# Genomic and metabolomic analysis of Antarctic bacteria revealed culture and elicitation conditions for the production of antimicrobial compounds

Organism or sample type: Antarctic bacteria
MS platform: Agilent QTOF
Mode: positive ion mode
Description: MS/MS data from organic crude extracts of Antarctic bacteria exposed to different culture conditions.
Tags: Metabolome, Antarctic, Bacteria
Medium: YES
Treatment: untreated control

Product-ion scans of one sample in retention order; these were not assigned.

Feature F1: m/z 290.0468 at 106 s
ion at 158.048, 20
ion at 159.999, 14
ion at 162.014, 11
ion at 162.087, 15
ion at 173.005, 16
ion at 175.999, 15
ion at 189.030, 11
ion at 199.016, 10
ion at 215.966, 19
ion at 216.973, 17
ion at 243.999, 100
ion at 245.003, 28
ion at 245.993, 14
ion at 271.993, 9

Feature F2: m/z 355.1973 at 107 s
ion at 141.055, 65
ion at 245.169, 44
ion at 250.018, 40
ion at 269.072, 31
ion at 282.062, 52
ion at 310.165, 54
ion at 313.113, 100
ion at 319.819, 47
ion at 339.092, 44
ion at 339.124, 47
ion at 339.710, 43
ion at 340.187, 53
ion at 340.240, 82
ion at 340.954, 48

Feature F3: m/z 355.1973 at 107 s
ion at 82.030, 20
ion at 165.067, 88
ion at 178.041, 28
ion at 200.032, 47
ion at 210.137, 40
ion at 234.104, 32
ion at 245.094, 100
ion at 268.092, 30
ion at 283.118, 58
ion at 315.130, 45
ion at 327.151, 25
ion at 330.171, 32
ion at 339.059, 25
ion at 340.138, 45

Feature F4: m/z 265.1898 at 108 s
ion at 164.107, 7
ion at 223.140, 100
ion at 224.140, 25

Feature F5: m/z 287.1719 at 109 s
ion at 85.097, 6
ion at 87.044, 100
ion at 89.080, 14
ion at 105.068, 17
ion at 115.044, 20
ion at 151.076, 10
ion at 202.223, 12
ion at 228.230, 97
ion at 241.234, 36
ion at 244.045, 10
ion at 246.234, 9
ion at 263.079, 11
ion at 270.118, 11
ion at 287.174, 58

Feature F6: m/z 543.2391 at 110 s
ion at 59.048, 2
ion at 214.072, 1
ion at 227.144, 4
ion at 267.115, 8
ion at 281.094, 2
ion at 282.102, 2
ion at 299.111, 2
ion at 353.153, 6
ion at 354.152, 2
ion at 385.147, 2
ion at 439.184, 3
ion at 471.170, 2
ion at 498.144, 1
ion at 543.241, 100

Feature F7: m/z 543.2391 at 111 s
ion at 122.076, 18
ion at 127.036, 27
ion at 195.059, 79
ion at 213.071, 18
ion at 267.115, 81
ion at 271.082, 18
ion at 281.101, 79
ion at 299.106, 100
ion at 353.152, 48
ion at 355.153, 24
ion at 367.137, 19
ion at 385.149, 37
ion at 439.188, 24
ion at 472.175, 23

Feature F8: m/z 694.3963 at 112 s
ion at 304.189, 2
ion at 305.194, 1
ion at 377.143, 1
ion at 393.232, 1
ion at 433.683, 1
ion at 479.250, 3
ion at 554.344, 1
ion at 559.293, 1
ion at 577.324, 4
ion at 578.341, 2
ion at 579.286, 1
ion at 579.344, 1
ion at 596.335, 1
ion at 694.401, 100

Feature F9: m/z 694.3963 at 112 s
ion at 60.044, 4
ion at 73.092, 2
ion at 175.068, 3
ion at 239.113, 3
ion at 276.198, 3
ion at 304.182, 5
ion at 305.187, 6
ion at 460.241, 4
ion at 478.245, 2
ion at 498.346, 2
ion at 559.303, 4
ion at 560.334, 3
ion at 578.324, 3
ion at 694.399, 100

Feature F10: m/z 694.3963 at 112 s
ion at 72.079, 31
ion at 195.105, 10
ion at 211.079, 8
ion at 270.149, 9
ion at 276.192, 14
ion at 295.138, 8
ion at 478.241, 15
ion at 496.273, 11
ion at 539.213, 8
ion at 581.313, 8
ion at 595.334, 25
ion at 596.326, 21
ion at 632.365, 9
ion at 694.400, 100

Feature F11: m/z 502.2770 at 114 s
ion at 81.068, 100
ion at 85.066, 60
ion at 107.082, 78
ion at 135.121, 56
ion at 141.091, 86
ion at 150.057, 60
ion at 150.088, 55
ion at 162.131, 70
ion at 176.072, 72
ion at 182.151, 58
ion at 194.078, 57
ion at 218.078, 63
ion at 230.074, 66
ion at 230.110, 93

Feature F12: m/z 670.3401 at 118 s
ion at 180.146, 1
ion at 306.190, 2
ion at 332.220, 2
ion at 405.218, 2
ion at 406.229, 3
ion at 426.163, 3
ion at 429.156, 6
ion at 539.239, 3
ion at 541.342, 2
ion at 543.334, 4
ion at 555.347, 3
ion at 571.296, 2
ion at 656.438, 4
ion at 670.339, 100

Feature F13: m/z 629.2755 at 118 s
ion at 141.090, 2
ion at 213.072, 8
ion at 219.060, 6
ion at 230.919, 3
ion at 233.154, 5
ion at 272.188, 5
ion at 281.099, 7
ion at 317.139, 2
ion at 351.144, 3
ion at 358.170, 4
ion at 401.241, 2
ion at 401.263, 3
ion at 481.243, 8
ion at 629.274, 100

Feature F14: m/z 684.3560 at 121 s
ion at 217.170, 1
ion at 405.244, 1
ion at 442.190, 1
ion at 472.210, 1
ion at 551.352, 1
ion at 555.344, 1
ion at 556.350, 1
ion at 569.370, 2
ion at 570.354, 1
ion at 571.280, 2
ion at 668.412, 1
ion at 684.366, 100

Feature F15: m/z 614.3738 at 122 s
ion at 59.055, 27
ion at 210.162, 33
ion at 231.175, 24
ion at 256.138, 32
ion at 318.211, 25
ion at 366.214, 61
ion at 391.219, 57
ion at 405.246, 100
ion at 406.241, 49
ion at 465.274, 32
ion at 483.290, 75
ion at 497.306, 47
ion at 596.373, 90
ion at 597.373, 56

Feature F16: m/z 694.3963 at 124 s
ion at 291.152, 1
ion at 566.271, 3
ion at 567.296, 1
ion at 581.310, 1
ion at 676.392, 1
ion at 676.413, 1
ion at 676.609, 1
ion at 694.401, 100

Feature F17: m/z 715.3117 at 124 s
ion at 141.066, 3
ion at 175.070, 3
ion at 194.999, 3
ion at 202.122, 7
ion at 353.174, 3
ion at 385.155, 3
ion at 424.145, 5
ion at 527.089, 2
ion at 656.358, 14
ion at 657.358, 7
ion at 658.364, 5
ion at 686.367, 9
ion at 687.366, 4
ion at 715.314, 100

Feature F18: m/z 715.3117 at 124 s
ion at 195.004, 28
ion at 195.062, 25
ion at 213.071, 38
ion at 267.120, 34
ion at 281.100, 75
ion at 353.153, 61
ion at 367.136, 42
ion at 439.195, 36
ion at 453.166, 26
ion at 471.178, 76
ion at 525.227, 31
ion at 528.237, 33
ion at 656.357, 57
ion at 715.311, 100

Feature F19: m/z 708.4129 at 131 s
ion at 233.838, 1
ion at 403.156, 1
ion at 404.232, 1
ion at 420.252, 1
ion at 450.258, 1
ion at 552.265, 2
ion at 595.341, 1
ion at 708.418, 100

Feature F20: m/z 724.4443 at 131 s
ion at 498.283, 3
ion at 499.235, 4
ion at 604.299, 2
ion at 647.666, 1
ion at 680.365, 1
ion at 681.421, 2
ion at 707.457, 2
ion at 713.740, 1
ion at 721.223, 1
ion at 724.446, 100

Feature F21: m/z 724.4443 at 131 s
ion at 169.051, 6
ion at 319.191, 2
ion at 393.227, 4
ion at 408.259, 2
ion at 498.264, 2
ion at 498.292, 5
ion at 602.840, 3
ion at 613.356, 3
ion at 620.326, 3
ion at 624.024, 2
ion at 665.385, 2
ion at 680.374, 2
ion at 696.378, 4
ion at 724.444, 100

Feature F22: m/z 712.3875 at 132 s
ion at 143.093, 6
ion at 310.232, 6
ion at 413.195, 5
ion at 427.216, 8
ion at 482.233, 6
ion at 500.239, 20
ion at 501.243, 5
ion at 599.305, 31
ion at 600.302, 13
ion at 668.355, 5
ion at 684.374, 5
ion at 694.376, 7
ion at 696.379, 6
ion at 712.392, 100

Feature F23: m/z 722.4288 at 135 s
ion at 520.082, 1
ion at 566.268, 1
ion at 566.296, 1
ion at 722.433, 100

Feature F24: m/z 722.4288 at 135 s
ion at 340.119, 10
ion at 453.194, 30
ion at 496.262, 12
ion at 504.245, 9
ion at 522.246, 9
ion at 523.259, 6
ion at 566.281, 41
ion at 567.282, 16
ion at 568.279, 9
ion at 609.345, 23
ion at 610.350, 7
ion at 704.423, 8
ion at 705.422, 7
ion at 722.431, 100

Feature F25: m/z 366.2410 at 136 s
ion at 69.070, 18
ion at 81.068, 9
ion at 95.085, 12
ion at 107.130, 11
ion at 115.084, 20
ion at 135.113, 13
ion at 144.039, 8
ion at 150.052, 40
ion at 151.055, 11
ion at 173.136, 9
ion at 200.067, 13
ion at 256.142, 9
ion at 285.154, 11
ion at 366.240, 100

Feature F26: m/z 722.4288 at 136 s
ion at 182.973, 3
ion at 226.099, 3
ion at 278.069, 1
ion at 294.146, 1
ion at 453.189, 1
ion at 468.247, 1
ion at 566.264, 2
ion at 609.348, 2
ion at 666.370, 2
ion at 675.019, 2
ion at 678.400, 3
ion at 679.528, 2
ion at 680.329, 2
ion at 722.432, 100

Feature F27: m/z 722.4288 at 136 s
ion at 336.185, 19
ion at 441.219, 19
ion at 453.203, 15
ion at 454.222, 16
ion at 496.263, 14
ion at 504.240, 16
ion at 566.283, 44
ion at 609.288, 17
ion at 609.342, 20
ion at 613.313, 100
ion at 625.357, 14
ion at 682.378, 16
ion at 696.396, 16
ion at 722.425, 60

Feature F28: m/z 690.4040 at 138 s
ion at 690.410, 100

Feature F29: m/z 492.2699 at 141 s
ion at 102.091, 63
ion at 158.101, 22
ion at 195.110, 87
ion at 202.149, 33
ion at 210.079, 63
ion at 321.118, 100
ion at 418.682, 9

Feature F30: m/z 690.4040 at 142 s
ion at 109.096, 1
ion at 136.040, 3
ion at 227.089, 1
ion at 286.182, 1
ion at 340.101, 1
ion at 405.227, 1
ion at 430.228, 1
ion at 433.238, 1
ion at 478.247, 1
ion at 573.330, 1
ion at 577.313, 1
ion at 579.325, 1
ion at 673.593, 1
ion at 690.410, 100

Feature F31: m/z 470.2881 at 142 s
ion at 130.061, 45
ion at 220.097, 45
ion at 271.128, 50
ion at 277.156, 24
ion at 357.242, 6
ion at 434.271, 62
ion at 435.263, 27
ion at 452.279, 100
ion at 453.277, 68
ion at 454.281, 90
ion at 455.254, 90

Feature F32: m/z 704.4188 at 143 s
ion at 704.423, 100

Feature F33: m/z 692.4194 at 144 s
ion at 579.330, 1
ion at 692.423, 100

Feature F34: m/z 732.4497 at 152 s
ion at 354.225, 4
ion at 441.246, 5
ion at 460.296, 4
ion at 488.289, 8
ion at 506.303, 26
ion at 507.303, 6
ion at 573.383, 6
ion at 601.373, 5
ion at 619.383, 100
ion at 620.386, 35
ion at 621.388, 7
ion at 670.425, 7
ion at 688.445, 5
ion at 714.450, 4

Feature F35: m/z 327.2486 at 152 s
ion at 92.093, 100
ion at 172.147, 59
ion at 311.343, 51

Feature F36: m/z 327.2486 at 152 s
ion at 92.090, 87
ion at 95.105, 100
ion at 104.094, 77
ion at 268.331, 28
ion at 286.341, 68
ion at 310.334, 77
ion at 311.331, 59

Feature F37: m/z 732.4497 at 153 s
ion at 732.456, 100

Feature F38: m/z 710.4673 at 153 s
ion at 86.092, 4
ion at 173.124, 3
ion at 332.214, 8
ion at 379.251, 4
ion at 419.249, 27
ion at 420.251, 10
ion at 561.366, 4
ion at 563.396, 4
ion at 579.372, 15
ion at 580.384, 9
ion at 692.457, 15
ion at 693.455, 11
ion at 694.461, 3
ion at 710.475, 100

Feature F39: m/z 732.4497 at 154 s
ion at 133.083, 1
ion at 619.380, 3
ion at 620.358, 1
ion at 702.543, 2
ion at 714.434, 1
ion at 729.018, 1
ion at 732.453, 100

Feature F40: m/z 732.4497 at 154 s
ion at 210.984, 1
ion at 303.176, 1
ion at 324.162, 3
ion at 419.253, 3
ion at 507.271, 1
ion at 513.845, 2
ion at 575.339, 1
ion at 619.372, 3
ion at 620.393, 1
ion at 659.352, 1
ion at 688.444, 1
ion at 714.425, 1
ion at 728.810, 1
ion at 732.455, 100

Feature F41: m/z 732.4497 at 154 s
ion at 128.030, 5
ion at 419.247, 4
ion at 427.221, 6
ion at 506.279, 8
ion at 506.299, 7
ion at 520.295, 4
ion at 573.355, 10
ion at 619.370, 28
ion at 620.371, 7
ion at 620.518, 6
ion at 633.365, 5
ion at 688.430, 4
ion at 714.476, 5
ion at 732.456, 100

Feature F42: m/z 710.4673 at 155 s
ion at 72.084, 47
ion at 129.090, 42
ion at 157.062, 39
ion at 231.170, 49
ion at 405.234, 76
ion at 419.246, 100
ion at 420.247, 74
ion at 420.269, 40
ion at 431.277, 40
ion at 466.292, 40
ion at 543.359, 37
ion at 580.375, 37
ion at 692.468, 45
ion at 710.469, 77

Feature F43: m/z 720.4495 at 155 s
ion at 381.191, 3
ion at 427.207, 3
ion at 462.290, 7
ion at 508.294, 9
ion at 509.301, 3
ion at 543.335, 4
ion at 589.351, 5
ion at 607.368, 25
ion at 608.366, 14
ion at 609.360, 4
ion at 658.421, 3
ion at 676.429, 5
ion at 702.445, 6
ion at 720.456, 100

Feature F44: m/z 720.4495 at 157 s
ion at 325.269, 3
ion at 340.107, 3
ion at 508.294, 3
ion at 607.359, 2
ion at 720.452, 100

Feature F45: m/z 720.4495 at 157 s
ion at 157.117, 6
ion at 183.049, 7
ion at 257.191, 5
ion at 419.254, 3
ion at 432.289, 2
ion at 478.284, 2
ion at 490.277, 3
ion at 607.388, 2
ion at 609.361, 3
ion at 652.129, 3
ion at 658.227, 1
ion at 715.802, 2
ion at 716.135, 1
ion at 720.454, 100

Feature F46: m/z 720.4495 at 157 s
ion at 154.086, 7
ion at 227.097, 9
ion at 362.220, 8
ion at 375.287, 7
ion at 462.294, 6
ion at 463.289, 10
ion at 508.295, 16
ion at 509.301, 7
ion at 510.243, 6
ion at 561.364, 7
ion at 607.367, 51
ion at 608.379, 15
ion at 677.421, 6
ion at 720.451, 100

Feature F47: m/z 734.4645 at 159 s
ion at 621.379, 1
ion at 734.470, 100

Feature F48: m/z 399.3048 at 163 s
ion at 150.141, 1
ion at 158.045, 3
ion at 166.082, 1
ion at 235.163, 2
ion at 265.954, 1
ion at 332.116, 1
ion at 364.216, 1
ion at 366.252, 3
ion at 367.271, 1
ion at 381.264, 2
ion at 382.242, 3
ion at 387.876, 4
ion at 397.433, 1
ion at 399.306, 100

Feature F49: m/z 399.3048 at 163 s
ion at 59.058, 5
ion at 144.069, 1
ion at 147.075, 4
ion at 150.056, 2
ion at 161.085, 6
ion at 186.130, 2
ion at 313.208, 1
ion at 355.181, 3
ion at 365.225, 2
ion at 399.304, 100

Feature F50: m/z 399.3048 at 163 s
ion at 55.056, 12
ion at 70.065, 30
ion at 107.085, 10
ion at 109.067, 47
ion at 117.071, 28
ion at 132.101, 41
ion at 149.060, 19
ion at 150.056, 100
ion at 151.055, 10
ion at 173.097, 29
ion at 192.812, 22
ion at 219.171, 22
ion at 303.115, 23
ion at 399.301, 33

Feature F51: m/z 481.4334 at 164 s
ion at 411.398, 4
ion at 445.417, 8
ion at 463.429, 100
ion at 464.430, 37
ion at 465.431, 8
ion at 481.438, 47

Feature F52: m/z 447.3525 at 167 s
ion at 221.085, 1
ion at 222.134, 7
ion at 240.120, 2
ion at 332.895, 2
ion at 404.315, 2
ion at 405.304, 3
ion at 405.359, 1
ion at 406.236, 2
ion at 406.347, 2
ion at 411.312, 1
ion at 415.030, 2
ion at 431.087, 3
ion at 433.246, 3
ion at 447.354, 100

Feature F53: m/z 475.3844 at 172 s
ion at 180.107, 21
ion at 347.312, 4
ion at 373.320, 11
ion at 405.345, 18
ion at 432.371, 7
ion at 457.373, 11
ion at 475.388, 100

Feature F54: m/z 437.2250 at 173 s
ion at 103.016, 12
ion at 142.119, 5
ion at 147.005, 23
ion at 237.220, 4
ion at 280.098, 5
ion at 313.210, 86
ion at 314.215, 10
ion at 315.214, 6
ion at 437.227, 100

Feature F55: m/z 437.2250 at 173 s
ion at 57.067, 14
ion at 72.078, 12
ion at 85.099, 5
ion at 86.096, 7
ion at 103.016, 100
ion at 143.130, 5
ion at 310.314, 9
ion at 313.211, 21
ion at 314.210, 6
ion at 322.312, 4
ion at 350.341, 8

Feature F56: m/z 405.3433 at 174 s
ion at 72.089, 38
ion at 95.084, 11
ion at 122.054, 22
ion at 130.084, 59
ion at 152.142, 18
ion at 159.046, 13
ion at 196.105, 12
ion at 197.112, 30
ion at 206.112, 26
ion at 225.119, 25
ion at 322.303, 11
ion at 405.341, 100

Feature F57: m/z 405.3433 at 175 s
ion at 119.087, 2
ion at 253.759, 2
ion at 403.037, 1
ion at 405.345, 100

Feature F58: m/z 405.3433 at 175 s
ion at 89.056, 1
ion at 123.102, 1
ion at 196.121, 2
ion at 238.090, 2
ion at 336.255, 1
ion at 351.179, 2
ion at 374.436, 1
ion at 390.242, 1
ion at 405.345, 100

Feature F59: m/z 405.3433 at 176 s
ion at 91.053, 8
ion at 94.065, 16
ion at 119.088, 9
ion at 122.057, 24
ion at 183.115, 6
ion at 196.112, 100
ion at 197.110, 13
ion at 210.124, 5

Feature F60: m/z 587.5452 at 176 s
ion at 584.922, 1
ion at 587.547, 100

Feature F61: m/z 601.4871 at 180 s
ion at 301.012, 1
ion at 345.253, 3
ion at 346.238, 2
ion at 497.363, 1
ion at 534.303, 1
ion at 598.752, 1
ion at 601.492, 100

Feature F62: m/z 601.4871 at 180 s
ion at 160.038, 2
ion at 216.116, 1
ion at 345.249, 7
ion at 345.871, 1
ion at 346.255, 2
ion at 364.240, 1
ion at 373.280, 1
ion at 433.325, 1
ion at 443.242, 2
ion at 466.259, 1
ion at 534.311, 1
ion at 545.382, 1
ion at 599.945, 1
ion at 601.494, 100

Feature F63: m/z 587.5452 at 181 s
ion at 587.265, 1
ion at 587.449, 1
ion at 587.486, 1
ion at 587.549, 100

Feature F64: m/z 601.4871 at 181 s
ion at 211.767, 1
ion at 345.150, 5
ion at 345.248, 4
ion at 465.260, 3
ion at 466.255, 2
ion at 505.770, 1
ion at 534.301, 1
ion at 546.243, 2
ion at 557.489, 2
ion at 597.915, 1
ion at 601.492, 100

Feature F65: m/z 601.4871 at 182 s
ion at 172.115, 3
ion at 345.249, 8
ion at 346.250, 2
ion at 373.288, 3
ion at 438.347, 2
ion at 451.264, 5
ion at 456.375, 2
ion at 465.252, 2
ion at 471.388, 2
ion at 536.069, 1
ion at 583.449, 2
ion at 584.369, 1
ion at 597.930, 2
ion at 601.491, 100

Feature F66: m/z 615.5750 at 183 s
ion at 137.075, 2
ion at 154.085, 2
ion at 178.086, 1
ion at 347.925, 1
ion at 351.335, 1
ion at 379.147, 1
ion at 448.308, 1
ion at 449.267, 1
ion at 513.244, 1
ion at 545.431, 2
ion at 598.405, 1
ion at 599.124, 2
ion at 612.701, 1
ion at 615.579, 100

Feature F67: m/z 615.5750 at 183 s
ion at 69.069, 3
ion at 87.042, 4
ion at 126.063, 3
ion at 137.067, 7
ion at 191.019, 3
ion at 209.087, 3
ion at 210.038, 2
ion at 297.007, 3
ion at 299.195, 3
ion at 310.179, 2
ion at 599.123, 3
ion at 601.302, 4
ion at 602.448, 3
ion at 615.577, 100

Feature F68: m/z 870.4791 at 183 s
ion at 189.781, 1
ion at 402.170, 2
ion at 491.241, 1
ion at 513.628, 2
ion at 578.239, 2
ion at 596.267, 1
ion at 616.283, 1
ion at 634.312, 1
ion at 652.349, 1
ion at 756.325, 2
ion at 814.421, 1
ion at 870.487, 100

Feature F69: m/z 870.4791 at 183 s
ion at 160.029, 2
ion at 219.176, 2
ion at 253.092, 6
ion at 328.105, 1
ion at 652.324, 5
ion at 717.201, 2
ion at 760.262, 2
ion at 776.146, 1
ion at 814.414, 3
ion at 814.460, 2
ion at 815.402, 3
ion at 815.434, 2
ion at 816.392, 2
ion at 870.490, 100

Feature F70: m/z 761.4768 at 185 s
ion at 60.056, 2
ion at 299.048, 1
ion at 378.307, 1
ion at 475.957, 1
ion at 650.538, 1
ion at 659.407, 1
ion at 669.584, 1
ion at 729.456, 1
ion at 761.484, 100

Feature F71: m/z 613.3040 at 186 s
ion at 76.941, 3
ion at 115.074, 7
ion at 133.099, 9
ion at 141.105, 15
ion at 311.307, 22
ion at 497.289, 9
ion at 613.307, 100

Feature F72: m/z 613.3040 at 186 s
ion at 211.170, 12
ion at 404.320, 3
ion at 412.063, 6
ion at 455.437, 3
ion at 483.410, 7
ion at 497.272, 2
ion at 499.289, 3
ion at 526.312, 9
ion at 527.231, 13
ion at 544.308, 2
ion at 595.515, 8
ion at 613.308, 100

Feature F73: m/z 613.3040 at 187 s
ion at 59.051, 58
ion at 87.046, 81
ion at 124.076, 61
ion at 154.083, 92
ion at 271.157, 69
ion at 386.182, 46
ion at 389.232, 36
ion at 399.186, 57
ion at 457.203, 35
ion at 469.375, 69
ion at 528.385, 36
ion at 529.401, 93
ion at 560.339, 100
ion at 578.326, 43

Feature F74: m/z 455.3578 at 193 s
ion at 70.064, 48
ion at 96.079, 57
ion at 133.049, 30
ion at 153.144, 58
ion at 166.122, 87
ion at 300.274, 5
ion at 322.310, 100

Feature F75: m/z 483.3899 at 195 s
ion at 121.016, 1
ion at 125.128, 1
ion at 126.100, 1
ion at 135.041, 3
ion at 331.331, 1
ion at 396.345, 1
ion at 481.479, 1
ion at 483.393, 100

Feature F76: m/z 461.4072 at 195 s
ion at 107.965, 4
ion at 164.140, 8
ion at 181.165, 11
ion at 182.169, 6
ion at 223.179, 7
ion at 320.137, 1
ion at 419.401, 11
ion at 420.393, 8
ion at 459.045, 2
ion at 459.075, 1
ion at 461.406, 100

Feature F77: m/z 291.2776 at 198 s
ion at 123.095, 7
ion at 177.086, 2
ion at 193.161, 5
ion at 237.108, 4
ion at 247.206, 2
ion at 277.119, 1
ion at 291.278, 100

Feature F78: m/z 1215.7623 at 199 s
ion at 371.089, 3
ion at 963.568, 1
ion at 1145.520, 1
ion at 1159.913, 1
ion at 1199.417, 2
ion at 1200.462, 2
ion at 1210.403, 2
ion at 1210.788, 2
ion at 1213.581, 2
ion at 1215.769, 100

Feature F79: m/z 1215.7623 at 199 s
ion at 87.042, 1
ion at 154.080, 2
ion at 219.168, 4
ion at 221.085, 1
ion at 369.136, 4
ion at 370.273, 1
ion at 601.530, 1
ion at 963.247, 1
ion at 1003.754, 1
ion at 1125.975, 1
ion at 1208.888, 1
ion at 1211.257, 1
ion at 1215.762, 100

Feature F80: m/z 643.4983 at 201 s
ion at 101.059, 7
ion at 185.132, 1
ion at 211.112, 3
ion at 349.302, 3
ion at 412.189, 1
ion at 415.291, 1
ion at 416.293, 2
ion at 433.382, 2
ion at 443.326, 6
ion at 480.410, 1
ion at 505.434, 1
ion at 625.466, 2
ion at 643.504, 100

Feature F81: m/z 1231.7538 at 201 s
ion at 625.421, 5
ion at 1216.299, 2
ion at 1224.929, 1
ion at 1231.762, 100

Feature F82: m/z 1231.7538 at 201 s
ion at 258.817, 1
ion at 619.348, 6
ion at 1073.574, 1
ion at 1120.612, 1
ion at 1223.732, 2
ion at 1231.754, 100

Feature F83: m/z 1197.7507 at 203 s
ion at 81.029, 4
ion at 159.133, 2
ion at 219.176, 3
ion at 417.169, 3
ion at 501.006, 3
ion at 565.230, 3
ion at 595.135, 2
ion at 621.288, 3
ion at 734.413, 5
ion at 753.002, 3
ion at 766.619, 2
ion at 843.412, 3
ion at 1018.343, 3
ion at 1197.760, 100

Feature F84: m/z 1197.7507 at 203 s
ion at 59.048, 7
ion at 163.105, 6
ion at 219.172, 7
ion at 260.169, 8
ion at 271.154, 7
ion at 563.216, 7
ion at 566.244, 7
ion at 676.352, 9
ion at 677.352, 9
ion at 731.292, 7
ion at 732.300, 7
ion at 787.391, 6
ion at 921.576, 10
ion at 1197.761, 100

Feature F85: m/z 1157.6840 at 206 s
ion at 91.058, 3
ion at 203.120, 3
ion at 219.171, 2
ion at 233.178, 2
ion at 879.492, 3
ion at 879.522, 2
ion at 1101.385, 1
ion at 1150.531, 1
ion at 1152.232, 3
ion at 1153.347, 1
ion at 1156.157, 1
ion at 1157.687, 100

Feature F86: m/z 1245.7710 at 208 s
ion at 485.246, 4
ion at 703.414, 9
ion at 718.441, 6
ion at 938.571, 3
ion at 994.618, 21
ion at 995.619, 13
ion at 996.466, 3
ion at 1157.695, 4
ion at 1198.747, 9
ion at 1199.757, 4
ion at 1203.256, 3
ion at 1216.753, 3
ion at 1234.153, 3
ion at 1245.776, 100

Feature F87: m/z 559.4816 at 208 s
ion at 109.103, 1
ion at 147.100, 1
ion at 285.213, 2
ion at 293.205, 2
ion at 340.324, 1
ion at 381.447, 1
ion at 393.198, 1
ion at 425.309, 1
ion at 520.959, 1
ion at 559.484, 100

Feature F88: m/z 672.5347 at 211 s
ion at 185.127, 21
ion at 186.138, 2
ion at 193.091, 3
ion at 194.095, 4
ion at 234.089, 2
ion at 415.293, 16
ion at 416.292, 19
ion at 417.299, 2
ion at 419.317, 3
ion at 443.327, 11
ion at 444.322, 19
ion at 445.327, 3
ion at 445.975, 3
ion at 672.540, 100

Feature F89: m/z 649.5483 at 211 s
ion at 70.066, 4
ion at 185.125, 7
ion at 239.238, 3
ion at 316.978, 1
ion at 393.311, 11
ion at 411.318, 5
ion at 411.347, 3
ion at 421.333, 7
ion at 422.333, 2
ion at 422.367, 4
ion at 423.334, 2
ion at 439.353, 3
ion at 439.377, 2
ion at 649.551, 100

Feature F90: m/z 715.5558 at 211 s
ion at 190.124, 2
ion at 207.108, 1
ion at 645.277, 1
ion at 683.825, 1
ion at 685.209, 1
ion at 702.575, 2
ion at 715.559, 100

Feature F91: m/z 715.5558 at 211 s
ion at 101.093, 1
ion at 148.109, 4
ion at 157.125, 1
ion at 215.168, 2
ion at 218.122, 2
ion at 401.312, 2
ion at 459.315, 1
ion at 471.368, 3
ion at 479.341, 1
ion at 483.317, 2
ion at 489.363, 4
ion at 489.393, 3
ion at 490.382, 1
ion at 715.564, 100
